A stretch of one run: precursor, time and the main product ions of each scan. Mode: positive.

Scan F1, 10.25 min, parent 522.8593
1. 520.579,54
2. 519.569,32
3. 464.514,37
4. 413.265,58
5. 396.251,37
6. 388.863,34
7. 371.426,31
8. 371.146,31
9. 337.861,35
10. 325.778,39
11. 320.859,31
12. 282.239,32
13. 270.312,100
14. 252.867,34
15. 235.786,31
16. 226.947,32
17. 184.881,31
18. 134.089,42

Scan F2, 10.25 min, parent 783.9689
1. 415.267,4
2. 414.266,17
3. 413.265,57
4. 396.302,3
5. 395.303,6
6. 394.299,27
7. 393.296,100
8. 301.141,4
9. 281.166,4

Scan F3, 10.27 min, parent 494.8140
1. 493.278,17
2. 492.554,36
3. 485.952,22
4. 472.147,18
5. 466.909,17
6. 429.935,17
7. 414.269,23
8. 413.259,28
9. 412.062,16
10. 400.966,17
11. 362.929,21
12. 334.811,18
13. 270.315,36
14. 242.286,18
15. 236.853,16
16. 226.951,100
17. 163.067,17
18. 158.964,18

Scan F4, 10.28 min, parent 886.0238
1. 884.517,4
2. 639.251,4
3. 583.887,4
4. 546.380,4
5. 498.569,4
6. 496.578,5
7. 496.306,16
8. 495.568,38
9. 495.298,14
10. 494.565,100
11. 494.477,5
12. 482.283,4
13. 413.264,10
14. 412.248,5
15. 393.684,4
16. 301.135,4
17. 226.949,7
18. 109.099,4

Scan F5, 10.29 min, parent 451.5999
1. 449.224,6
2. 449.081,6
3. 414.265,22
4. 413.264,100
5. 411.869,7
6. 400.265,8
7. 382.833,6
8. 369.213,7
9. 354.955,7
10. 337.109,7
11. 324.225,8
12. 268.896,7
13. 263.963,6
14. 250.878,7
15. 226.952,7
16. 222.202,8
17. 190.972,7
18. 164.922,8

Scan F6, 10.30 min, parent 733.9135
1. 698.982,51
2. 640.434,58
3. 635.810,51
4. 634.922,55
5. 566.893,81
6. 536.265,59
7. 494.556,95
8. 480.544,58
9. 431.914,60
10. 430.907,53
11. 393.298,55
12. 321.854,55
13. 260.149,68
14. 248.984,78
15. 228.956,51
16. 226.950,100
17. 214.141,52
18. 158.961,100

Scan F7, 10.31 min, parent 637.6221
1. 579.287,44
2. 578.285,100
3. 577.284,30
4. 567.285,20
5. 564.278,41
6. 562.281,24
7. 549.249,27
8. 535.265,21
9. 498.888,21
10. 478.234,20
11. 477.228,54
12. 463.209,33
13. 462.204,21
14. 430.913,52
15. 362.925,61
16. 294.936,20
17. 226.952,66
18. 158.964,22

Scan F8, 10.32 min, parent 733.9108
1. 728.713,66
2. 691.484,67
3. 664.493,61
4. 652.007,62
5. 612.457,66
6. 522.580,63
7. 452.388,62
8. 430.911,84
9. 392.288,71
10. 367.285,66
11. 245.109,63
12. 227.951,64
13. 226.951,100
14. 184.884,61
15. 158.962,91
16. 135.054,62
17. 126.057,79
18. 118.083,74

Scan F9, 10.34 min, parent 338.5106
1. 323.333,32
2. 322.317,39
3. 321.322,100
4. 313.798,35
5. 303.302,68
6. 299.286,47
7. 280.270,34
8. 279.119,35
9. 278.165,50
10. 240.227,82
11. 239.217,34
12. 237.218,33
13. 222.107,34
14. 211.201,31
15. 210.046,38
16. 149.129,62
17. 144.984,32
18. 142.113,35

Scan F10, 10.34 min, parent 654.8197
1. 652.733,100
2. 649.636,77
3. 621.888,81
4. 592.526,77
5. 592.484,100
6. 549.285,76
7. 536.245,79
8. 535.274,95
9. 519.800,81
10. 494.556,77
11. 392.272,73
12. 369.243,76
13. 353.236,76
14. 351.287,76
15. 330.326,74
16. 324.243,89
17. 231.198,79
18. 158.961,89

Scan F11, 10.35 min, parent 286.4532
1. 284.330,22
2. 284.292,100
3. 283.797,8
4. 266.295,9
5. 246.042,8
6. 240.227,8
7. 216.927,8
8. 214.884,8
9. 202.969,10
10. 197.105,11
11. 173.792,10
12. 154.965,8

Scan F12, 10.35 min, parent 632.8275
1. 615.499,20
2. 596.484,23
3. 578.282,17
4. 577.282,16
5. 498.893,16
6. 431.922,17
7. 430.913,34
8. 362.923,57
9. 346.257,14
10. 328.244,35
11. 312.226,25
12. 311.219,100
13. 310.234,17
14. 292.226,17
15. 280.227,15
16. 229.192,20
17. 158.958,15
18. 151.077,14

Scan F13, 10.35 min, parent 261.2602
1. 259.278,77
2. 259.078,92
3. 219.092,100
4. 180.976,85
5. 110.055,98

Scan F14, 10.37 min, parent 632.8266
1. 631.258,11
2. 615.503,15
3. 614.502,46
4. 608.250,14
5. 596.487,29
6. 537.247,12
7. 430.911,17
8. 362.926,17
9. 328.249,18
10. 312.223,14
11. 311.220,100
12. 292.226,16
13. 268.225,14
14. 264.228,26
15. 251.197,20
16. 226.949,38
17. 197.187,18
18. 158.961,15

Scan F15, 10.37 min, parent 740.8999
1. 725.583,21
2. 708.581,32
3. 677.501,20
4. 676.472,36
5. 658.458,17
6. 641.470,27
7. 640.481,46
8. 566.496,17
9. 565.498,15
10. 564.495,100
11. 470.345,32
12. 402.245,22
13. 390.245,18
14. 372.238,32
15. 330.235,17
16. 319.228,14
17. 236.147,18
18. 158.960,17

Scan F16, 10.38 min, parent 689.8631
1. 686.453,100
2. 679.793,41
3. 673.205,39
4. 646.450,60
5. 572.854,38
6. 571.793,48
7. 556.875,44
8. 453.315,44
9. 445.252,39
10. 441.163,41
11. 430.959,40
12. 422.234,42
13. 397.257,44
14. 373.796,48
15. 362.204,48
16. 312.246,47
17. 254.906,42
18. 240.043,47

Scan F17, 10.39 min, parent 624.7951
1. 623.253,100
2. 622.757,41
3. 622.490,62
4. 622.427,66
5. 622.215,41
6. 601.271,47
7. 518.254,42
8. 408.270,40
9. 383.330,48
10. 373.168,40
11. 370.258,88
12. 340.356,73
13. 311.300,45
14. 283.259,41
15. 243.958,51
16. 231.098,48
17. 185.807,46
18. 109.099,41

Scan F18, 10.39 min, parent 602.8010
1. 600.504,30
2. 585.491,73
3. 584.487,100
4. 566.473,89
5. 356.277,31
6. 313.248,36
7. 312.250,69
8. 295.241,24
9. 294.240,67
10. 277.231,31
11. 276.231,63
12. 274.260,28
13. 272.257,93
14. 235.204,36
15. 226.946,34
16. 119.088,24
17. 114.053,29
18. 102.054,27

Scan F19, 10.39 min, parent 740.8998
1. 738.544,15
2. 737.488,32
3. 708.573,31
4. 676.479,19
5. 641.477,16
6. 640.469,39
7. 606.523,21
8. 566.494,33
9. 565.495,44
10. 564.498,100
11. 486.335,19
12. 474.377,17
13. 430.108,15
14. 372.241,30
15. 280.017,16
16. 236.148,41
17. 226.953,43
18. 199.025,18

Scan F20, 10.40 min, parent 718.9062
1. 716.541,15
2. 715.461,28
3. 700.532,15
4. 647.458,21
5. 543.518,39
6. 542.604,11
7. 542.512,100
8. 526.514,13
9. 525.502,19
10. 524.501,50
11. 507.492,13
12. 284.297,12
13. 272.258,18
14. 270.278,36
15. 256.261,15
16. 252.265,23
17. 193.092,11
18. 158.963,14

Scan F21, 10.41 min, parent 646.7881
1. 643.544,36
2. 628.452,57
3. 607.258,36
4. 568.253,33
5. 433.250,35
6. 430.915,40
7. 392.236,38
8. 376.242,46
9. 375.236,59
10. 374.228,69
11. 359.211,88
12. 356.210,33
13. 341.216,35
14. 317.202,100
15. 264.930,33
16. 226.948,59
17. 173.019,33
18. 158.959,47

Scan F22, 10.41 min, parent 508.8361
1. 507.323,100
2. 506.559,62
3. 506.387,41
4. 464.523,39
5. 455.728,40
6. 442.873,38
7. 439.142,59
8. 410.476,49
9. 326.342,40
10. 262.140,38
11. 257.086,41
12. 256.264,45
13. 254.280,96
14. 240.196,46
15. 226.952,58
16. 216.921,43
17. 210.109,46
18. 156.080,57

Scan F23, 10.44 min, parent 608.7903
1. 606.375,86
2. 606.198,64
3. 600.748,44
4. 598.248,54
5. 576.393,49
6. 501.586,48
7. 431.922,44
8. 405.962,56
9. 378.899,62
10. 362.928,62
11. 353.279,62
12. 321.237,42
13. 282.316,52
14. 226.948,100
15. 205.090,47
16. 177.118,42
17. 173.174,43
18. 158.964,53

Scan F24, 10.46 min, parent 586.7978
1. 584.537,17
2. 583.279,11
3. 580.030,13
4. 569.503,29
5. 568.493,84
6. 551.499,27
7. 550.482,48
8. 386.292,16
9. 314.266,14
10. 297.258,29
11. 296.257,100
12. 280.265,12
13. 278.244,84
14. 261.245,12
15. 226.950,19
16. 186.970,13
17. 149.098,17
18. 137.104,12

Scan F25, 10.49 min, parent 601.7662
1. 599.502,30
2. 599.429,34
3. 599.350,26
4. 566.474,33
5. 558.553,25
6. 555.454,24
7. 533.462,25
8. 515.884,27
9. 490.917,28
10. 432.795,24
11. 431.909,22
12. 430.908,76
13. 311.227,23
14. 272.262,31
15. 226.949,100
16. 218.931,29
17. 185.125,25
18. 158.961,44

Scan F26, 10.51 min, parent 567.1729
1. 565.383,14
2. 565.326,12
3. 564.818,9
4. 563.831,9
5. 544.744,9
6. 503.392,9
7. 466.534,11
8. 430.913,54
9. 363.924,17
10. 362.927,100
11. 362.181,11
12. 317.198,10
13. 306.858,13
14. 294.937,45
15. 282.275,10
16. 226.949,72
17. 158.963,29
18. 90.975,11

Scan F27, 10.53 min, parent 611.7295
1. 609.488,32
2. 608.934,31
3. 608.485,35
4. 608.398,20
5. 598.665,20
6. 595.520,16
7. 594.505,23
8. 576.891,22
9. 576.388,17
10. 524.274,16
11. 472.900,22
12. 405.277,15
13. 389.853,21
14. 366.301,100
15. 336.926,21
16. 296.224,15
17. 158.960,30
18. 115.073,15

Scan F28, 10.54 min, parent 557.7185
1. 555.445,48
2. 555.336,49
3. 554.862,84
4. 554.589,87
5. 554.362,100
6. 491.089,43
7. 466.522,50
8. 439.348,42
9. 422.881,46
10. 414.372,40
11. 352.904,46
12. 307.026,41
13. 301.210,45
14. 276.926,40
15. 254.855,44
16. 230.929,53
17. 226.950,48
18. 158.959,79

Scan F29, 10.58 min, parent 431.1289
1. 429.319,11
2. 429.118,7
3. 428.739,9
4. 422.340,7
5. 415.242,5
6. 387.322,6
7. 375.301,8
8. 362.924,6
9. 359.199,11
10. 339.681,10
11. 311.303,8
12. 294.944,7
13. 227.950,10
14. 226.950,100
15. 158.960,13
16. 158.112,8
17. 156.981,8

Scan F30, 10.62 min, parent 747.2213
1. 711.378,18
2. 710.382,44
3. 709.381,100
4. 693.352,5
5. 608.889,3
6. 442.865,4
7. 253.060,4

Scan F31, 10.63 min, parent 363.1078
1. 361.104,5
2. 360.322,5
3. 334.101,6
4. 321.294,7
5. 302.856,6
6. 295.156,7
7. 280.887,6
8. 251.193,5
9. 226.949,100
10. 210.886,5
11. 178.878,6
12. 177.214,7
13. 158.962,81
14. 156.943,4
15. 149.020,8
16. 129.988,5
17. 111.080,7
18. 93.105,6

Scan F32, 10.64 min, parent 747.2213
1. 744.461,3
2. 711.378,29
3. 710.383,34
4. 709.379,100
5. 693.345,4
6. 659.489,4
7. 631.414,4
8. 226.951,4
9. 200.947,3
10. 158.962,4

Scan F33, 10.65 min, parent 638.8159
1. 637.291,53
2. 636.484,48
3. 635.187,31
4. 615.262,32
5. 511.563,28
6. 511.225,28
7. 498.903,32
8. 462.200,29
9. 365.209,29
10. 352.242,38
11. 350.985,30
12. 305.142,30
13. 295.950,28
14. 284.265,29
15. 228.958,28
16. 226.949,100
17. 160.972,31
18. 158.962,30

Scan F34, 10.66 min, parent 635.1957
1. 633.564,18
2. 633.415,38
3. 587.432,21
4. 571.379,21
5. 569.309,21
6. 515.879,21
7. 479.260,18
8. 430.912,89
9. 424.297,20
10. 370.252,21
11. 362.920,98
12. 311.232,19
13. 294.934,27
14. 252.886,23
15. 228.949,21
16. 226.950,100
17. 158.963,26
18. 123.119,20

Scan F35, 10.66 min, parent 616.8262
1. 613.937,33
2. 600.735,38
3. 599.506,66
4. 598.501,100
5. 581.496,43
6. 580.487,47
7. 442.870,47
8. 370.294,34
9. 330.262,43
10. 313.270,39
11. 312.253,34
12. 301.172,34
13. 296.237,37
14. 294.241,71
15. 228.236,34
16. 226.951,80
17. 116.072,34
18. 93.064,32

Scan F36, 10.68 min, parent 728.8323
1. 698.477,27
2. 685.432,87
3. 683.471,28
4. 661.481,70
5. 660.477,100
6. 642.463,24
7. 556.530,35
8. 391.705,27
9. 375.224,56
10. 374.226,88
11. 359.210,28
12. 333.242,27
13. 332.221,46
14. 331.221,62
15. 263.123,29
16. 226.945,24
17. 184.889,26
18. 160.032,36

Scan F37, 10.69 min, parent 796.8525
1. 794.565,13
2. 788.899,10
3. 750.476,13
4. 729.467,20
5. 728.461,100
6. 727.468,9
7. 701.486,15
8. 661.480,34
9. 660.476,50
10. 644.477,9
11. 438.122,10
12. 375.228,12
13. 374.228,13
14. 373.234,9
15. 331.216,22
16. 331.162,10
17. 212.029,9
18. 201.007,11

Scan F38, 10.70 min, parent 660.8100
1. 642.464,21
2. 624.455,10
3. 456.837,13
4. 392.229,15
5. 388.867,8
6. 375.224,37
7. 374.225,100
8. 360.223,18
9. 359.213,35
10. 356.214,15
11. 340.195,8
12. 335.241,8
13. 332.224,38
14. 331.220,88
15. 305.184,11
16. 252.872,11
17. 224.167,8
18. 202.893,9

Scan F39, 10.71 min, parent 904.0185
1. 770.843,61
2. 626.264,35
3. 625.262,52
4. 608.253,28
5. 607.252,96
6. 606.244,36
7. 566.248,73
8. 565.243,100
9. 539.256,79
10. 538.253,100
11. 537.248,51
12. 521.248,29
13. 504.242,37
14. 503.240,29
15. 477.267,29
16. 362.921,59
17. 331.216,29
18. 226.949,78

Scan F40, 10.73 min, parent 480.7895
1. 472.008,46
2. 464.508,58
3. 447.294,47
4. 441.289,63
5. 434.871,47
6. 413.258,59
7. 412.979,71
8. 390.835,59
9. 360.921,50
10. 264.273,49
11. 256.260,100
12. 243.939,53
13. 228.263,53
14. 196.204,46

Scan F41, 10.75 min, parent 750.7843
1. 747.842,6
2. 713.384,7
3. 712.382,21
4. 711.379,40
5. 710.383,38
6. 709.379,100
7. 695.337,6
8. 693.344,9
9. 653.317,4
10. 578.502,3
11. 226.950,9
12. 158.958,4

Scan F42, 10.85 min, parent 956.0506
1. 953.859,45
2. 953.677,38
3. 953.492,36
4. 851.838,40
5. 763.741,36
6. 651.872,40
7. 647.874,35
8. 636.833,36
9. 566.894,48
10. 430.912,36
11. 362.929,35
12. 345.020,58
13. 326.896,35
14. 252.874,43
15. 244.925,36
16. 242.921,43
17. 226.949,100
18. 158.965,70

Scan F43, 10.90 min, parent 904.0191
1. 770.849,17
2. 626.267,40
3. 625.268,100
4. 608.252,15
5. 607.250,44
6. 582.276,16
7. 581.280,18
8. 567.248,17
9. 566.246,34
10. 565.244,74
11. 539.259,44
12. 538.255,94
13. 537.252,47
14. 521.248,26
15. 504.246,24
16. 503.240,56
17. 226.949,38
18. 158.962,15

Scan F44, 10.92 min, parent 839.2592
1. 837.556,17
2. 837.462,10
3. 702.869,18
4. 634.879,17
5. 569.911,9
6. 566.895,22
7. 562.213,7
8. 506.576,8
9. 498.910,12
10. 432.923,14
11. 430.913,13
12. 362.921,14
13. 294.937,13
14. 226.949,100
15. 203.046,7
16. 200.952,9
17. 159.964,8
18. 158.963,14

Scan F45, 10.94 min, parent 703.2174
1. 701.395,8
2. 634.874,9
3. 566.889,40
4. 498.900,23
5. 494.567,7
6. 434.838,8
7. 432.920,11
8. 431.917,9
9. 430.914,100
10. 362.926,29
11. 350.892,8
12. 337.105,9
13. 294.935,15
14. 289.147,8
15. 227.955,12
16. 226.950,76
17. 158.961,28
18. 65.966,7

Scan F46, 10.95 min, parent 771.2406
1. 702.774,10
2. 640.477,9
3. 634.872,9
4. 633.835,11
5. 567.893,9
6. 566.892,16
7. 522.587,11
8. 513.252,8
9. 502.812,9
10. 498.904,22
11. 457.847,8
12. 430.912,38
13. 362.924,19
14. 257.103,8
15. 235.136,9
16. 226.950,100
17. 218.922,8
18. 158.963,24

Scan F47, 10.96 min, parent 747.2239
1. 745.595,9
2. 745.461,7
3. 744.835,9
4. 711.380,13
5. 710.386,18
6. 709.382,100
7. 693.362,8
8. 682.452,9
9. 596.452,15
10. 512.362,8
11. 487.344,8
12. 472.921,7
13. 376.243,7
14. 358.226,9
15. 311.922,7
16. 226.947,19
17. 158.963,11
18. 148.927,7

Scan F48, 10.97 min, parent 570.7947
1. 553.499,52
2. 552.496,84
3. 551.496,24
4. 550.731,16
5. 535.568,16
6. 534.551,15
7. 534.487,47
8. 431.911,27
9. 362.922,23
10. 315.273,15
11. 314.271,29
12. 297.259,30
13. 296.255,100
14. 278.247,47
15. 235.132,15
16. 226.950,40
17. 158.961,21
18. 99.042,15

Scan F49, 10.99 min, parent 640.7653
1. 638.494,100
2. 638.282,39
3. 637.968,23
4. 637.762,22
5. 637.311,29
6. 637.252,21
7. 629.448,20
8. 626.836,20
9. 574.950,23
10. 507.138,27
11. 336.921,23
12. 283.259,23
13. 231.193,20
14. 227.003,20
15. 226.950,81
16. 164.133,20
17. 159.994,27
18. 135.001,20

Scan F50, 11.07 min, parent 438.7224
1. 436.479,39
2. 406.207,65
3. 372.165,62
4. 371.161,100
5. 358.202,36
6. 346.945,38
7. 343.695,42
8. 322.665,38
9. 322.166,42
10. 321.856,36
11. 306.890,37
12. 294.955,45
13. 243.278,36
14. 242.296,41
15. 218.919,38
16. 215.249,41
17. 184.887,36
18. 101.061,47

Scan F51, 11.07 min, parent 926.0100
1. 923.020,35
2. 922.020,44
3. 800.555,87
4. 799.554,64
5. 603.260,48
6. 572.238,54
7. 571.229,72
8. 559.227,57
9. 543.235,46
10. 525.217,43
11. 521.251,100
12. 516.243,38
13. 515.236,82
14. 499.243,45
15. 478.259,42
16. 477.271,42
17. 227.960,47
18. 226.953,62

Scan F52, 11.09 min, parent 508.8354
1. 507.327,100
2. 506.563,67
3. 466.192,25
4. 456.847,29
5. 453.772,25
6. 450.414,24
7. 445.265,26
8. 441.275,28
9. 440.153,31
10. 371.166,34
11. 309.258,31
12. 306.899,24
13. 294.794,27
14. 273.793,24
15. 270.316,43
16. 242.292,27
17. 235.914,27
18. 226.947,26

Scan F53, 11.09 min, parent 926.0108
1. 922.009,88
2. 800.555,79
3. 799.552,100
4. 604.267,45
5. 588.237,40
6. 587.231,55
7. 571.229,84
8. 560.232,41
9. 559.233,38
10. 522.338,30
11. 522.255,52
12. 521.252,77
13. 515.236,79
14. 503.248,34
15. 499.246,56
16. 494.570,30
17. 478.264,34
18. 226.948,72

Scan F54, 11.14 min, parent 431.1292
1. 429.317,8
2. 428.242,4
3. 415.255,13
4. 391.996,7
5. 362.929,5
6. 320.857,19
7. 294.932,7
8. 279.148,7
9. 252.870,7
10. 228.948,8
11. 227.953,12
12. 226.950,100
13. 158.964,31
14. 149.037,8
15. 121.024,7
16. 58.954,10

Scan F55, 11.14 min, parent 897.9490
1. 886.558,8
2. 885.549,18
3. 799.552,11
4. 626.268,11
5. 625.263,100
6. 624.256,15
7. 607.251,25
8. 606.247,13
9. 581.278,27
10. 566.247,17
11. 565.242,99
12. 539.256,10
13. 538.255,86
14. 537.245,50
15. 521.248,19
16. 504.244,15
17. 503.242,45
18. 226.949,10

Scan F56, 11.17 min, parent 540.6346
1. 538.575,18
2. 538.340,10
3. 537.576,12
4. 537.477,9
5. 520.580,11
6. 502.488,13
7. 336.930,14
8. 285.125,14
9. 284.123,100
10. 263.141,9
11. 262.140,67
12. 256.137,9
13. 254.252,10
14. 234.147,23
15. 226.877,10
16. 214.119,12
17. 178.118,38
18. 160.110,9

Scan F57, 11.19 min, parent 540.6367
1. 538.594,17
2. 538.347,8
3. 537.581,11
4. 353.813,9
5. 336.926,18
6. 307.316,11
7. 285.126,28
8. 284.126,100
9. 265.958,10
10. 264.274,8
11. 263.147,14
12. 262.142,92
13. 237.234,8
14. 234.146,11
15. 214.120,9
16. 178.118,19
17. 178.084,8
18. 166.084,8

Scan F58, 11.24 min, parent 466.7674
1. 464.423,42
2. 464.350,48
3. 399.195,45
4. 398.313,45
5. 358.152,56
6. 325.980,66
7. 289.100,54
8. 270.304,40
9. 270.124,44
10. 265.956,47
11. 243.940,47
12. 242.280,100
13. 228.950,45
14. 199.091,46
15. 195.102,50
16. 179.150,56
17. 172.162,42
18. 158.958,50

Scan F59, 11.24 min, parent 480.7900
1. 479.244,60
2. 478.285,64
3. 463.519,63
4. 461.251,53
5. 447.467,57
6. 441.295,93
7. 375.163,72
8. 348.050,67
9. 284.302,57
10. 243.288,51
11. 242.292,63
12. 78.034,100

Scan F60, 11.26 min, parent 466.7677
1. 465.010,100
2. 464.283,73
3. 463.925,58
4. 463.782,68
5. 459.905,70
6. 430.046,70
7. 427.224,61
8. 374.238,56
9. 364.198,72
10. 352.799,61
11. 335.175,72
12. 332.285,69
13. 284.812,58
14. 271.315,56
15. 252.876,76
16. 243.290,63
17. 226.950,93
18. 79.945,76

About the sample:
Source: Cyanobacteria
Instrument: maXis
Preparation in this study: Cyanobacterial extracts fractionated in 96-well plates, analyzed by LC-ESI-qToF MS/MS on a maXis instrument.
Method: LC-ESI-qToF MS/MS, maXis
Title: Cyanobacteria
